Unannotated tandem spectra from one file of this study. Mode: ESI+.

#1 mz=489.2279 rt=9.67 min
strong (>30%): 470.2878 471.2495
medium (5-30%): 261.3293 276.3219 326.1964 330.2647 342.2665 343.3574 357.1497 358.1060 360.1564 374.2951 376.3123 399.2906 429.1739 444.3325 445.2494 452.4117 453.4291 454.4458 472.2392 480.2293

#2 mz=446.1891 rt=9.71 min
strong (>30%): 429.2365
medium (5-30%): 330.2486 411.2425 428.3236 430.3167
weak (<5%): 328.2426 427.2426

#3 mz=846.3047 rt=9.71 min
strong (>30%): 325.0436 826.8262 827.5996 828.4603
medium (5-30%): 487.0874 503.2551 570.9276 602.3674 603.3920 698.4552 714.2458 716.2310 717.3723 730.4604 731.4100 732.4324 801.4222 802.3790 809.2555 810.4901 829.3369 836.7288

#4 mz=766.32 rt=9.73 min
strong (>30%): 534.4642 535.4957 650.4010 747.4288 748.3909 756.2321
medium (5-30%): 423.2060 536.4412 537.3755 565.7758 566.3806 618.2825 619.2847 634.2490 637.4478 651.3906 689.3180 721.4321 722.4249 729.4449 743.6945 749.3456

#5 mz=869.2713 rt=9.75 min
strong (>30%): 687.2762 705.1995 706.2799 807.2698 808.2791 847.6980 848.6215 849.4597 850.3442
medium (5-30%): 361.3546 362.2994 524.3677 525.4127 639.3599 686.3053 695.0671 720.3906 738.4084 747.3339 752.4149 805.3367 823.3192

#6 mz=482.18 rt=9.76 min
strong (>30%): 463.2395 464.2899 465.3048
medium (5-30%): 255.2824 268.2169 319.2009 320.1955 326.3531 350.2972 364.1594 365.3079 366.3391 367.3581 368.2009 369.2793 383.2726 425.0968 437.2858 438.2324 445.3109 472.2276 473.1964

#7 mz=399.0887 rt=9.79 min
strong (>30%): 250.0867 298.2468
medium (5-30%): 219.2686 229.1701 286.2281 380.2063 381.2600 382.2328
weak (<5%): 264.2014 267.1620 284.1590 389.3480

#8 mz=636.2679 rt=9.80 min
strong (>30%): 365.2596 522.4110 617.3495 618.3507 619.3735
medium (5-30%): 473.3078 504.4532 505.7451 506.3795 507.3594 515.3939 516.4106 520.2369 523.5920 546.9828 565.0483 573.4930 574.4516 591.2773 599.3773 600.4221 626.0981

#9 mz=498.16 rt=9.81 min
strong (>30%): 351.2036 369.2086 385.2296 479.2953 480.2933 481.3919 488.8996
medium (5-30%): 323.2003 335.2151 350.2160 365.2061 366.2950 368.2676 382.2616 383.2550 384.2128 398.2388 399.2759 453.2574 454.2379 462.2339 487.9896

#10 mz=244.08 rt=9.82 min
strong (>30%): 225.1382 226.1618 227.1286
medium (5-30%): 112.0439 129.1125 148.0967 185.0880 197.0708 198.1901 209.1183 215.2516 228.2084
weak (<5%): 147.0934 184.1606 186.1719 234.8215

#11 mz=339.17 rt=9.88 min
strong (>30%): 303.3328 321.3142
medium (5-30%): 177.2224 226.1170 240.2379 254.2817 294.2061 320.2382 322.3038 329.2754
weak (<5%): 163.1653 268.2590 329.9831

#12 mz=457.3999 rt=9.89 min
strong (>30%): 245.2069 398.4433 438.2850 439.2971
medium (5-30%): 158.1681 180.1585 244.2315 276.2497 277.1953 341.1686 343.2372 358.1932 372.3993 380.3546 399.4462 420.2982 421.2472 440.2737 441.3293 447.1471 448.1499 449.0214

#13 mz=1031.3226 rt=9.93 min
strong (>30%): 463.3646 594.4248 693.4491 694.4600 707.5068 786.4777 787.5216 800.5204 801.5334 917.5321 931.5397 932.6355 958.7073 1012.6471
medium (5-30%): 391.4262 708.6460 714.5558 728.5674 918.5493 959.7225 1002.6786 1013.5731

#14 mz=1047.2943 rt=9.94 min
strong (>30%): 707.5127 708.5283 709.4883 801.5533 802.5640 815.5613 816.5205 932.6290
medium (5-30%): 463.3675 464.3681 595.4773 694.5178 723.4652 800.5282 817.5369 933.6329 946.6281 947.6106 973.7067 1017.5839 1027.6552 1028.6844

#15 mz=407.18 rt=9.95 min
strong (>30%): 390.2038
medium (5-30%): 215.1556 232.1979 250.2036 348.1835 371.3284 372.2068 388.2543 389.4311
weak (<5%): 233.2632

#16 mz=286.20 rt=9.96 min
strong (>30%): 257.1986 267.1602 268.1617 269.2724
medium (5-30%): 110.1392 166.1537 172.1487 182.1492 188.2218 200.2339 208.1521 209.1830 212.1674 225.2305 226.1687 227.1982 239.2505 240.1778 241.2774 249.1076 251.1405 252.1086

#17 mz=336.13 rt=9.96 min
strong (>30%): 199.1580 204.2225 317.1809 318.2616 326.3882
medium (5-30%): 203.1415 206.1944 216.2194 218.2694 245.2408 264.2274 271.7702 273.2218 275.1084 276.2123 277.1909 289.2938 291.3526 292.1805 299.2025 319.2390 320.2927

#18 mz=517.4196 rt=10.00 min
strong (>30%): 498.2676 499.3546 500.3094
medium (5-30%): 175.1661 288.2594 354.3298 365.0812 369.2275 370.3340 385.2902 387.3106 397.4418 401.3765 402.3772 403.3186 426.3209 435.4399 472.2943 473.2905 481.3093 507.6086 508.5693

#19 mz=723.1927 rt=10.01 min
strong (>30%): 381.0846 382.1590 706.2760 707.2672 708.3500
medium (5-30%): 383.2358 563.3561 578.3231 596.3727 597.3754 604.4014 605.4282 609.3132 610.4344 611.3826 626.2451 680.5368 681.4706 688.3503 689.3193 709.4825 715.2207

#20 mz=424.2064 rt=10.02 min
strong (>30%): 250.1994 251.2305 407.2568 408.2494
medium (5-30%): 232.1629 233.2164 252.2915 372.2006 390.1949 391.2668 409.2861

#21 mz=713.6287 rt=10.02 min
strong (>30%): 527.1418 694.2731 695.3072 696.3394
medium (5-30%): 370.2573 469.3544 541.4954 543.2260 550.3119 565.1252 566.4426 583.2856 584.3986 592.2640 597.4332 599.2703 612.3189 668.3925 670.4570 676.3733 697.4019 703.4056

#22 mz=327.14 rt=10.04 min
strong (>30%): 229.2699 308.1472 309.2437 310.3038
medium (5-30%): 195.2211 197.2475 209.0500 211.2673 212.2431 213.2645 227.2092 230.2551 237.2778 256.0791 266.2289 280.3127 281.2461 282.2397 284.1288 290.3133 291.3103 298.2398

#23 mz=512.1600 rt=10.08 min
strong (>30%): 365.2641 398.3229 493.2756 494.2763 502.4536
medium (5-30%): 305.2411 349.1699 381.3300 382.2729 383.2305 392.3250 396.2234 397.2465 399.2274 450.3249 451.3318 452.1679 467.3152 468.2844 476.3356 495.2047 503.2736

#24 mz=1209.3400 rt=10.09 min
strong (>30%): 704.1302 705.2416 1190.7006 1191.5200 1192.5068
medium (5-30%): 493.3306 543.4478 668.1923 831.6595 866.0228 978.2404 1021.1409 1038.6449 1046.3129 1056.3295 1088.5671 1091.0963 1110.6074 1147.4498 1182.7340 1187.7028 1189.4719

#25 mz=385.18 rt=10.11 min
strong (>30%): 366.2617 367.2587 368.1840
medium (5-30%): 156.1547 175.1657 180.1329 203.2083 204.1452 237.2265 252.2341 253.2326 254.1396 255.1840 269.1977 271.2342 272.2105 286.2430 287.2132 325.3172 340.3053 349.2292 375.0346

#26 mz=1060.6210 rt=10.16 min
strong (>30%): 723.4727 724.4580 816.6185 817.5492 818.5543 948.5767
medium (5-30%): 479.2565 709.5607 710.5106 725.5128 745.5957 819.5171 831.4915 832.5118 947.5704 949.5870 963.6071 989.6807 990.6652 1033.6780 1043.6047 1044.6051

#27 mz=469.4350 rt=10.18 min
strong (>30%): 450.2437 451.2731 452.2737
medium (5-30%): 240.1616 322.2461 323.2542 336.2338 338.2024 340.2420 349.2704 354.1888 355.2048 356.2585 369.3596 397.2918 408.2620 424.2459 425.2928 432.3319 433.2846 434.4452 459.5415

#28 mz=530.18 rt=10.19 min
strong (>30%): 349.1605 367.1715 469.1864 511.2529 512.3173 513.3564
medium (5-30%): 302.2105 347.1910 348.1553 350.2285 365.1446 366.1906 368.2844 407.9520 409.0431 414.4229 416.2324 468.2336 470.2341 473.2658 474.1327 521.0703

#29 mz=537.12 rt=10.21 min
strong (>30%): 194.0008 518.2678 519.3114
medium (5-30%): 326.3363 389.3159 390.2169 405.1834 407.2185 408.2047 417.1911 421.2082 422.3416 423.2917 424.2428 481.7591 492.2355 493.3203 500.2623 520.3199 527.1234 527.8113 528.6740

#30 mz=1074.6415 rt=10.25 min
strong (>30%): 723.4712 724.5239 830.5165 831.4954 832.4895 962.6008
medium (5-30%): 479.2438 480.3102 610.4836 611.4237 725.4716 733.5567 759.5616 833.5260 961.5879 963.6056 1003.6591 1004.6829 1047.6222 1048.5646 1057.6324 1058.6276

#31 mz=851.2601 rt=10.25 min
strong (>30%): 509.2245 671.2592 689.2657 791.3046
medium (5-30%): 347.2333 510.3203 527.2371 528.3156 629.3292 672.3845 690.3550 731.2286 792.2560 832.5315 833.4242
weak (<5%): 365.2489

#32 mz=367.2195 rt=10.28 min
strong (>30%): 306.1652 348.2055 350.3069
medium (5-30%): 203.1054 204.1095 205.0861 278.2349 305.2039 307.1368 349.2222 351.2936
weak (<5%): 155.1160

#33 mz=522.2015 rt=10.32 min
strong (>30%): 180.1329 181.0396 345.2311 505.4052 506.3339 514.4629
medium (5-30%): 162.1790 182.1532 327.3914 353.2690 392.1726 395.3035 401.0950 403.1879 408.2370 410.2538 443.3478 466.4634 479.2768 487.1982 507.3642 515.4752

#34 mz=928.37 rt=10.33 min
strong (>30%): 908.4855 909.4565 910.4144 911.4502
medium (5-30%): 585.2101 633.1832 668.4513 685.4421 689.1508 711.3734 793.2563 796.4777 797.3947 798.3137 799.2703 812.5756 813.4889 814.5417 865.3771 883.5774 884.5118 891.5217

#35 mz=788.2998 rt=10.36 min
strong (>30%): 769.2847 770.2921
medium (5-30%): 445.2639 512.2924 559.4225 587.5066 615.4805 625.2794 626.3539 640.2691 641.3542 654.4498 658.3185 667.4285 672.3660 673.4792 743.3245 744.4379 751.2462 752.3970 771.4148 778.1669

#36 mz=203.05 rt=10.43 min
strong (>30%): 132.1326 142.0430 158.1964 185.0983
medium (5-30%): 82.0386 83.1049 88.1224 112.0731 143.1065 172.0374 184.0951 186.1833
weak (<5%): 136.1632

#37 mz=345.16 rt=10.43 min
strong (>30%): 326.2784 327.2307
medium (5-30%): 129.1063 130.0917 147.1082 197.2236 213.2095 228.2250 229.1482 231.0941 232.2401 245.2536 246.2453 255.2394 256.1157 264.2203 285.1880 301.3018 309.2789 310.3539 328.2336 336.3656

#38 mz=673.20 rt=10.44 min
strong (>30%): 654.2941 655.3282
medium (5-30%): 331.1318 410.4190 509.4692 510.2368 511.4092 525.2874 526.3865 541.5562 543.3295 554.5767 557.3003 558.2158 559.3065 610.3179 628.3834 636.2589 637.3650 656.3420 663.2451 664.1998

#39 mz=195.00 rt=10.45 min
strong (>30%): 132.1721 167.0875 177.1480 178.2279 185.8088
medium (5-30%): 84.0069 102.1019 108.0982 109.0466 110.0859 120.1611 124.0925 125.0413 130.0022 136.1518 148.1667 150.1847 152.1233 153.0784 160.1726 176.2216 186.9214

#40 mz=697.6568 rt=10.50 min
strong (>30%): 476.5317 527.3174 678.2361 679.2727 680.3257
medium (5-30%): 429.2632 475.9239 528.3647 551.3856 563.2849 567.4417 568.3726 577.2959 582.3414 583.4190 596.5342 597.3687 598.3405 652.3546 653.4059 654.3648 681.3477

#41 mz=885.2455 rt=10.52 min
strong (>30%): 543.1818 544.1927 545.3057 645.5562 868.5326 869.4944 870.3768
medium (5-30%): 381.9674 626.4347 631.4680 646.6095 690.2964 708.1828 709.3742 757.2452 759.3434 772.4567 781.5719 806.7784 843.3260 864.6904 871.5160

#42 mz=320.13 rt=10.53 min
strong (>30%): 204.1405 261.2119 301.1780 302.2176 303.1876
medium (5-30%): 205.2348 229.2282 256.2592 260.0666 273.1484 275.1758 276.1927 283.1920 284.2056
weak (<5%): 129.1313 171.1336 174.1575 186.1386 188.2156 259.1168

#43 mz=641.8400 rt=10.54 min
strong (>30%): 512.2731 525.4451 526.3861 527.3515 596.3777 622.3336 623.3229 624.4263
medium (5-30%): 467.3552 479.3978 493.3307 494.2990 510.1299 511.3146 513.3417 528.3402 578.5374 597.2647 604.2693 605.4645 631.3235 632.0767

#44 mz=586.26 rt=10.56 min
strong (>30%): 424.2637 567.3544 568.2754
medium (5-30%): 244.2495 301.1826 423.3476 438.3947 439.2318 452.3085 454.2381 457.4029 466.2190 470.2254 471.3272 472.3480 473.3589 527.2499 541.3331 549.3915 550.4253 569.2637 576.5542

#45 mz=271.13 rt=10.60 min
strong (>30%): 182.0780 200.1593
medium (5-30%): 136.1783 165.1802 207.1056 211.1773 225.1525 253.1884 254.1562

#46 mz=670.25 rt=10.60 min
strong (>30%): 509.1877 651.3030 652.3473
medium (5-30%): 347.1733 480.2742 498.3045 507.2458 522.2533 527.0114 538.2891 540.4233 541.2809 549.0513 554.3535 555.2798 556.2382 569.3229 609.3818 611.4701 625.3846 653.4462 660.5979

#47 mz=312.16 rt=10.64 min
strong (>30%): 293.1502 294.1196
medium (5-30%): 136.0299 180.2013 198.1963 213.2557 221.0953 222.1653 240.1853 265.1350 266.2351 267.1643 268.3107 275.1783 282.2978 283.2935 295.2098
weak (<5%): 184.9952 251.1403 276.2667 302.1976 302.9125

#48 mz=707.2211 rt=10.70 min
strong (>30%): 365.1926 366.2172 690.4730 691.3444
medium (5-30%): 367.1892 463.3377 464.3635 481.3771 527.2037 546.3005 561.5322 580.4360 593.3555 594.4220 595.3455 610.4812 664.3517 665.4927 673.3635 689.6822 692.2920 699.1929

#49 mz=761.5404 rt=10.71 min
strong (>30%): 742.4460 743.4209 744.3933
medium (5-30%): 419.0940 527.1562 532.4696 599.3138 614.1793 631.4875 632.3334 633.4635 640.1754 641.2972 645.4047 646.4548 647.5449 716.4384 717.3867 725.4203 745.3958 751.6390 752.5625

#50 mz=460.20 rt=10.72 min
strong (>30%): 197.2202 402.3901 441.2959 442.3590 443.3115
medium (5-30%): 312.2950 313.3067 328.2806 329.2480 339.3027 344.3627 345.1490 346.2208 347.2317 358.2748 359.2817 400.3974 415.4484 423.4280 424.3600 431.2948 450.7631

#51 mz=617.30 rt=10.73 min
strong (>30%): 598.3401 599.3293
medium (5-30%): 274.2035 454.2251 469.2598 470.3356 485.3471 487.3754 496.2410 501.3249 502.2924 503.2794 512.2752 517.3493 557.2444 558.1788 572.4127 580.2978 581.2841 586.3276 600.3214 607.2534

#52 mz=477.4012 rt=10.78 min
strong (>30%): 387.1574 458.3544 459.2903
medium (5-30%): 226.1765 229.0146 263.2033 305.2399 316.2229 329.3707 333.3404 347.2540 348.1746 361.2295 363.2754 369.2797 388.2970 405.3164 418.3294 441.3618 460.3092 467.6618 468.5321

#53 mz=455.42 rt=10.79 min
strong (>30%): 180.1752 276.2628 325.2749 347.0784 436.2892 437.2180 438.2999
medium (5-30%): 162.1839 244.2146 335.1414 337.1775 338.2917 339.3479 340.2618 341.1925 342.2083 372.2783 396.3537 411.2231 420.1773 439.3110 445.5191

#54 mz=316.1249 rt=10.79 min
strong (>30%): 180.1803 297.1962 298.2671
medium (5-30%): 129.1402 162.1934 196.2271 203.2073 217.2390 226.2606 227.2707 245.2724 271.2254 272.2218 280.1145 299.2582
weak (<5%): 147.1686 169.1026 185.1712 187.1935 197.1611 228.2264 244.2090

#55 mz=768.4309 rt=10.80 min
strong (>30%): 749.3666 750.3773 751.3634
medium (5-30%): 407.3361 425.2062 426.3032 516.4783 527.3256 539.3154 597.2346 620.4040 621.4426 638.3199 639.3292 640.2853 653.4407 654.5583 723.2826 724.4076 725.3459 752.4120 758.3746

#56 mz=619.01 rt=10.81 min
strong (>30%): 600.3208 601.2982
medium (5-30%): 374.0889 390.3668 431.4475 471.2666 472.3785 487.2608 489.2372 490.3795 498.3391 503.4239 505.4375 529.4912 557.3877 559.3486 574.3717 575.4152 582.3790 602.2463 608.7590 609.4164

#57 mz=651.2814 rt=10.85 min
strong (>30%): 632.2522 633.3370
medium (5-30%): 308.3694 421.2722 423.3261 488.2992 503.1823 504.3491 519.3561 521.3483 522.2058 534.5399 535.4017 536.4629 537.4482 551.2112 552.4113 588.3115 607.4794 614.3152 634.3236 641.0235

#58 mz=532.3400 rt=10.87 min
strong (>30%): 513.3156 514.2419 522.1274
medium (5-30%): 303.3070 369.2728 384.2975 385.2603 400.2725 401.2572 402.2607 403.3148 408.8664 411.2930 416.3395 417.3675 418.3101 474.3651 475.0907 487.3884 495.2140 496.2638 515.3414

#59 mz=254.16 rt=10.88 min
strong (>30%): 194.1714 195.1529 237.1692
medium (5-30%): 236.1704
weak (<5%): 166.1891

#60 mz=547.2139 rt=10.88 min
strong (>30%): 528.3219 529.2919 530.1971
medium (5-30%): 204.2271 286.2992 384.3299 399.2920 400.3472 415.2166 417.2587 418.2053 427.2396 431.2456 432.3085 433.3864 486.3461 502.3213 510.3650 511.4146 512.3805 537.1147 537.9929

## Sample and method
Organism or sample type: Bacillus
Acquired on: LTQ FT
Material: bacterial colony
Method: nanoDESI LTQ FT
Data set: MS/MS networking guided analysis of molecule and gene cluster families - Figure 1
